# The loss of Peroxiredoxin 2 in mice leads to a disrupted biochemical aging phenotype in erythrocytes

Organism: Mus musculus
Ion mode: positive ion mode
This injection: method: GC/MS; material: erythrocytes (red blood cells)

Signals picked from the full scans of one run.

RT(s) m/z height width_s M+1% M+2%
182 145.1 2.1e6 2 - -
182 234.9 4.0e5 2 - -
182 240.8 5.6e6 1 - -
182 112.2 9.6e5 2 - -
183 183.5 2.8e6 2 - -
183 237.0 2.5e6 1 - -
183 181.5 6.7e5 2 - -
184 221.1 9.6e7 1 21 11
184 205.2 5.0e6 1 - -
184 204.7 2.0e6 1 - -
184 95.1 1.7e6 1 - -
184 218.4 1.5e6 1 - -
184 207.1 1.5e6 1 19 13
184 206.2 1.4e6 1 - -
184 203.7 4.3e5 1 - -
184 216.4 3.5e5 1 - -
185 146.2 5.0e5 4 - -
185 187.3 1.5e6 2 - -
185 72.0 7.5e6 3 - -
187 130.1 4.0e6 2 - -
187 144.2 1.4e6 1 - -
188 129.3 6.4e5 1 - -
189 151.1 7.1e5 1 - -
190 58.1 1.8e6 1 - -
191 147.1 8.0e6 1 20 8
191 153.0 4.9e6 1 16 -
191 155.1 1.9e6 1 9 7
191 181.1 7.1e5 1 - -
191 145.6 5.7e5 2 - -
191 152.0 5.1e5 1 - -
191 93.0 3.7e5 1 - -
191 66.1 9.9e5 1 - -
191 146.2 5.2e5 2 - -
192 116.1 4.5e5 1 - -
198 56.1 1.3e6 1 - -
198 69.0 6.6e5 2 - -
198 144.1 4.7e5 2 - -
198 89.1 5.4e5 2 - -
201 143.1 5.2e5 1 - -
202 203.2 1.1e6 1 23 9
202 147.1 1.2e7 1 16 8
202 66.1 9.8e5 1 - -
202 145.9 7.9e5 2 - -
202 114.1 6.7e5 1 - -
202 131.0 5.9e5 1 - -
203 146.4 8.2e5 1 - -
204 58.1 1.0e7 1 - -
204 101.1 7.7e6 1 - -
204 86.1 3.5e6 1 6 -
204 56.1 9.6e5 2 - -
204 142.1 5.0e5 2 - -
204 115.2 9.2e5 1 - -
204 143.0 7.7e5 2 - -
205 73.0 3.3e7 1 - -
205 70.1 2.4e7 1 7 15
205 144.1 1.3e7 1 12 5
205 159.1 9.3e6 1 15 3
205 75.0 8.1e6 1 11 -
205 116.1 5.8e6 1 11 3
205 102.1 4.9e6 1 15 4
205 74.1 4.4e6 1 - -
205 158.2 3.6e6 1 - -
205 69.1 3.2e6 2 - -
205 59.1 2.2e6 1 - -
205 143.4 1.7e6 2 - -
205 68.1 1.5e6 1 - -
205 100.0 1.5e6 2 - -
205 142.5 1.1e6 1 - -
205 55.1 6.6e5 2 - -
205 131.1 6.4e5 1 - -
205 61.1 5.9e5 1 6 -
205 57.1 5.6e5 2 - -
205 60.1 5.2e5 1 - -
205 54.1 4.1e5 2 - -
205 157.3 4.5e5 2 - -
207 130.1 5.2e6 1 12 5
207 158.2 8.4e5 1 - -
207 59.1 6.2e5 1 - -
209 281.1 5.0e5 2 33 15
210 172.5 7.0e5 2 - -
210 58.1 6.9e5 1 - -
210 171.9 5.7e5 1 - -
210 79.5 5.6e5 1 - -
210 174.1 2.6e7 1 17 8
210 73.0 2.2e7 1 9 -
210 100.0 2.1e7 1 11 5
210 59.1 7.2e6 1 9 3
210 86.1 3.8e6 1 13 6
210 173.1 2.7e6 1 - -
210 130.0 2.5e6 1 - -
210 117.1 1.1e6 1 13 13
210 131.1 9.6e5 1 - -
210 189.2 9.6e5 1 - -
210 116.1 6.4e5 1 - -
210 114.1 6.1e5 2 - -
210 85.1 5.8e5 2 - -
210 171.5 4.2e5 2 - -
210 158.1 3.8e5 1 - -
210 99.2 7.7e5 2 - -
211 56.1 1.7e7 1 4 -
211 71.1 6.7e6 1 - -
211 113.1 5.0e6 1 - -
211 70.1 2.4e6 1 - -
211 54.1 7.3e5 2 - -
211 112.1 5.1e5 1 - -
211 68.1 3.7e5 1 - -
212 163.0 1.5e6 1 19 13
213 171.1 4.9e6 1 18 -
213 170.1 4.8e5 1 - -
213 78.1 4.6e5 1 - -
213 64.1 4.0e5 1 - -
213 142.4 3.7e6 1 - -
213 157.1 2.0e6 1 - -
213 141.8 9.1e5 1 - -
213 128.1 8.5e5 2 - -
213 87.1 4.8e5 1 - -
214 73.0 1.1e8 1 7 3
214 144.1 8.9e7 1 12 4
214 158.1 2.5e7 1 16 4
214 59.1 1.3e7 1 7 3
214 102.1 5.5e6 1 13 4
214 100.1 5.2e6 1 - -
214 70.1 5.0e6 1 - -
214 157.3 4.4e6 2 - -
214 142.9 4.1e6 1 - -
214 57.1 2.8e6 1 - -
214 58.1 2.7e6 1 - -
214 56.1 2.3e6 1 - -
214 98.1 2.2e6 1 - -
214 86.1 2.2e6 1 - -
214 114.1 1.9e6 1 - -
214 71.1 1.8e6 1 - -
214 55.1 1.8e6 1 - -
214 156.1 1.5e6 1 - -
214 101.2 1.5e6 1 - -
214 84.1 1.4e6 1 - -
214 64.6 1.1e6 1 - -
214 128.3 8.5e5 2 - -
214 116.1 8.0e5 1 - -
214 69.1 7.9e5 1 - -
214 173.2 7.9e5 2 - -
214 130.1 6.6e5 1 - -
214 115.1 6.6e5 1 - -
214 141.2 6.5e5 1 - -
214 99.2 5.7e5 1 - -
214 85.1 4.8e5 1 - -
214 54.1 4.1e5 1 - -
214 68.1 3.5e5 1 - -
219 72.0 5.8e6 1 - -
219 87.1 3.8e6 1 6 1
219 58.1 3.4e6 1 - -
219 74.1 9.8e5 2 - -
219 86.1 4.6e5 2 - -
219 55.1 4.1e5 2 - -
220 71.1 5.6e5 2 - -
220 73.0 7.3e6 2 - -
220 130.1 6.5e6 1 12 3
220 158.1 1.3e6 1 - -
220 59.1 8.7e5 1 11 -
220 129.2 4.4e5 1 - -
222 281.1 1.8e6 1 28 19
222 207.1 9.4e5 5 - -
223 221.1 6.6e6 1 21 12
223 263.2 6.4e5 1 - -
223 205.1 5.8e5 1 - -
223 133.1 5.0e5 1 - -
223 191.1 4.0e5 2 - -
223 189.1 3.5e5 1 - -
223 175.0 3.9e5 2 - -
225 72.4 5.9e5 2 - -
233 86.1 1.5e6 1 12 -
233 69.0 6.8e5 1 - -
233 126.1 4.8e5 1 8 -
233 85.0 3.7e5 1 - -
233 58.1 6.4e6 1 5 1
233 72.1 2.0e6 1 - -
233 56.1 6.7e5 2 - -
233 57.1 4.5e5 1 - -
233 100.1 4.0e5 2 - -
233 115.0 1.2e6 2 13 -
245 147.1 1.2e7 1 17 8
245 151.1 2.5e6 1 13 9
245 262.2 2.4e6 1 27 14
245 174.1 2.3e6 1 21 9
245 100.0 1.4e6 1 14 11
245 131.0 1.2e6 1 - -
245 266.1 1.2e6 1 25 14
245 145.4 8.3e5 1 - -
245 221.2 6.2e5 1 - -
245 168.0 4.6e5 1 17 24
245 133.1 4.4e5 1 - -
245 73.0 1.7e7 1 9 6
245 77.0 2.4e6 1 8 4
245 72.1 1.3e6 2 - -
245 145.9 6.4e5 2 - -
245 158.1 5.3e5 1 20 21
245 59.1 5.1e5 1 12 14
245 71.3 4.3e5 1 - -
245 117.0 3.8e5 1 17 30
245 261.6 3.8e5 2 - -
247 72.6 1.1e6 3 - -
247 102.1 5.2e5 1 - -
249 207.1 9.5e5 2 19 11
253 86.1 1.1e6 1 11 -
256 146.7 4.0e5 2 - -
257 72.7 1.3e6 1 - -
259 207.1 9.0e5 2 - -
260 174.1 2.0e6 1 11 3
260 130.1 2.0e6 1 - -
260 72.0 9.6e5 2 - -
261 100.1 3.6e5 1 - -
262 73.0 6.2e7 1 9 11
262 147.1 4.4e7 1 16 7
262 117.0 3.9e7 1 10 4
262 191.2 8.1e6 1 21 9
262 190.1 6.4e6 1 - -
262 66.1 4.7e6 1 - -
262 146.0 4.3e6 1 - -
262 133.0 3.1e6 1 12 15
262 59.1 2.5e6 1 - -
262 131.0 2.2e6 1 - -
262 219.1 2.0e6 1 14 8
262 88.1 2.0e6 1 14 2
262 145.4 1.3e6 1 - -
262 58.1 1.3e6 1 - -
262 55.1 1.2e6 1 - -
262 101.1 1.1e6 1 - -
262 71.1 1.0e6 1 - -
262 144.7 1.0e6 1 - -
262 115.1 9.5e5 1 - -
262 61.1 8.0e5 1 4 7
262 87.1 7.9e5 1 - -
262 66.9 6.6e5 1 8 -
262 52.2 6.6e5 1 - -
262 102.1 6.3e5 1 - -
262 132.1 5.9e5 1 - -
262 188.2 5.8e5 2 - -
262 57.1 5.6e5 1 - -
262 65.3 4.7e5 1 - -
262 129.1 4.1e5 1 - -
262 56.1 3.8e5 1 - -
262 116.1 2.7e6 2 - -
262 189.2 6.7e5 2 - -
266 221.2 4.1e5 1 23 15
268 72.2 5.0e5 2 - -
268 192.1 4.3e5 2 - -
268 103.1 4.5e5 1 14 14
270 72.1 3.8e5 5 - -
270 160.0 3.5e5 1 - -
270 75.0 7.4e5 2 - -
276 66.0 3.8e5 1 - -
277 147.1 5.5e6 1 13 6
277 73.0 3.9e6 2 - -
277 217.2 7.3e5 1 18 16
277 72.1 5.1e5 1 - -
277 146.0 3.9e5 1 - -
282 143.1 3.2e6 1 17 7
282 75.1 1.2e6 1 - -
282 188.2 8.1e5 1 14 -
282 74.1 5.7e5 1 - -
282 70.1 5.6e5 1 - -
282 59.1 3.9e5 1 - -
282 72.2 7.3e5 1 - -
284 86.1 5.4e7 1 5 -
284 198.1 5.9e6 1 13 5
284 72.1 3.4e6 1 - -
284 120.0 1.5e6 1 11 6
284 127.1 1.1e6 1 13 -
284 76.2 1.0e6 1 - -
284 255.2 6.4e5 1 16 10
284 113.1 3.9e5 1 - -
284 73.0 2.2e7 1 8 6
284 77.0 6.2e6 1 - -
284 85.1 6.0e6 1 - -
284 58.1 4.2e6 1 - -
284 56.1 3.8e6 1 - -
284 57.1 2.5e6 1 - -
284 70.1 2.1e6 1 - -
284 84.1 1.2e6 1 - -
284 71.1 1.0e6 1 - -
284 69.0 1.0e6 1 - -
284 130.2 9.8e5 2 - -
284 170.1 8.7e5 1 14 7
284 78.0 8.6e5 1 - -
284 59.1 6.7e5 1 - -
284 55.1 4.9e5 1 - -
284 143.1 4.3e5 1 - -
284 63.1 3.9e5 1 - -
284 54.1 3.8e5 1 - -
285 116.1 1.2e7 1 11 3
285 147.1 2.7e6 1 15 7
285 190.2 6.1e5 1 - -
285 103.0 3.6e5 1 - -
285 146.4 5.4e5 2 - -
285 114.8 5.4e5 1 - -
285 115.3 6.0e5 2 - -
287 170.1 4.5e5 1 12 7
291 81.2 4.5e5 1 - -
291 75.0 1.0e6 2 - -
291 82.1 8.0e5 1 - -
291 67.1 7.3e5 1 9 -
291 55.1 6.6e5 2 - -
293 143.1 2.3e6 1 15 5
293 70.1 4.5e5 1 - -
295 72.2 4.5e5 1 - -
295 73.0 6.9e6 1 8 -
295 102.1 5.9e6 1 12 5
295 147.1 2.7e6 1 15 11
295 101.2 4.8e5 2 - -
295 176.1 3.5e5 1 - -
295 71.8 3.5e5 2 - -
301 73.0 2.6e6 3 11 -
301 130.2 7.5e5 1 16 5
301 188.2 5.1e5 2 20 13
301 174.1 4.2e5 1 11 3
301 72.2 4.0e5 2 - -
305 158.1 3.9e5 2 15 6
306 147.1 1.0e6 4 - -
308 191.1 5.2e5 1 - -
308 72.2 3.5e5 3 - -
319 147.1 1.5e6 1 - -
319 91.1 3.6e6 1 - -
319 92.1 2.2e6 1 8 1
319 148.1 1.3e6 1 17 2
319 65.1 4.8e5 1 - -
319 90.1 4.1e5 1 - -
324 241.2 5.1e5 1 18 7
325 73.0 4.6e6 1 10 12
325 221.1 1.6e6 1 - -
325 147.1 1.3e6 2 - -
325 72.2 7.4e5 1 - -
325 248.2 5.8e5 1 23 -
325 225.1 5.2e5 1 - -
325 222.1 4.9e5 1 - -
325 336.1 4.8e5 1 30 18
327 99.1 5.3e5 3 - -
327 84.1 5.2e5 2 12 15
327 126.1 1.5e6 2 11 4
327 71.1 8.0e5 2 - -
327 70.1 5.3e5 2 - -
328 56.1 5.8e5 2 - -
328 125.7 4.7e5 3 - -
334 73.0 4.7e6 1 9 -
334 221.2 2.4e6 1 21 21
334 225.1 1.3e6 1 - -
334 72.4 1.1e6 1 - -
334 248.1 6.5e5 1 24 15
334 77.0 6.0e5 2 - -
334 226.1 5.1e5 1 24 6
334 207.1 8.4e5 4 - -
338 73.0 4.0e6 1 9 -
338 147.1 2.1e6 1 15 10
338 151.1 4.4e5 1 - -
338 192.2 4.4e5 1 - -
338 72.2 3.9e5 2 - -
338 174.1 3.8e5 1 18 17
338 103.1 3.9e5 1 13 14
342 100.1 9.2e5 1 7 -
344 144.2 3.9e5 1 - -
348 211.1 4.3e5 1 20 6
349 174.2 6.5e5 2 - -
350 146.7 3.9e5 1 - -
359 189.2 7.3e5 2 - -
359 171.0 3.8e5 1 - -
359 147.1 1.9e6 2 18 8
368 170.1 5.9e5 2 13 -
371 72.2 3.8e6 1 - -
371 312.8 1.4e6 1 - -
371 293.0 6.7e5 1 - -
371 311.6 6.4e5 2 - -
371 281.2 4.1e5 2 - -
371 223.2 3.5e5 2 - -
371 299.1 1.6e8 1 24 11
371 73.0 6.0e7 1 9 7
371 314.1 2.1e7 1 22 12
371 298.1 1.5e7 2 - -
371 132.9 1.2e7 1 15 25
371 283.1 9.9e6 1 23 12
371 211.0 9.2e6 1 14 7
371 207.1 8.5e6 1 21 20
371 193.1 6.3e6 1 21 22
371 147.1 6.2e6 1 17 9
371 297.1 5.4e6 2 - -
371 191.1 4.9e6 1 - -
371 225.1 4.0e6 1 22 -
371 295.9 3.3e6 1 - -
371 131.1 2.9e6 1 17 -
371 59.1 2.1e6 1 - -
371 115.0 1.8e6 1 - -
371 189.1 1.7e6 1 - -
371 205.1 1.7e6 1 - -
371 295.0 1.5e6 1 - -
371 119.0 1.5e6 1 - -
371 192.1 1.5e6 1 - -
371 181.0 1.4e6 1 16 -
371 190.2 1.4e6 1 - -
371 227.1 1.3e6 1 16 4
371 137.0 1.2e6 1 11 14
371 103.0 1.2e6 1 - -
371 221.1 1.1e6 1 - -
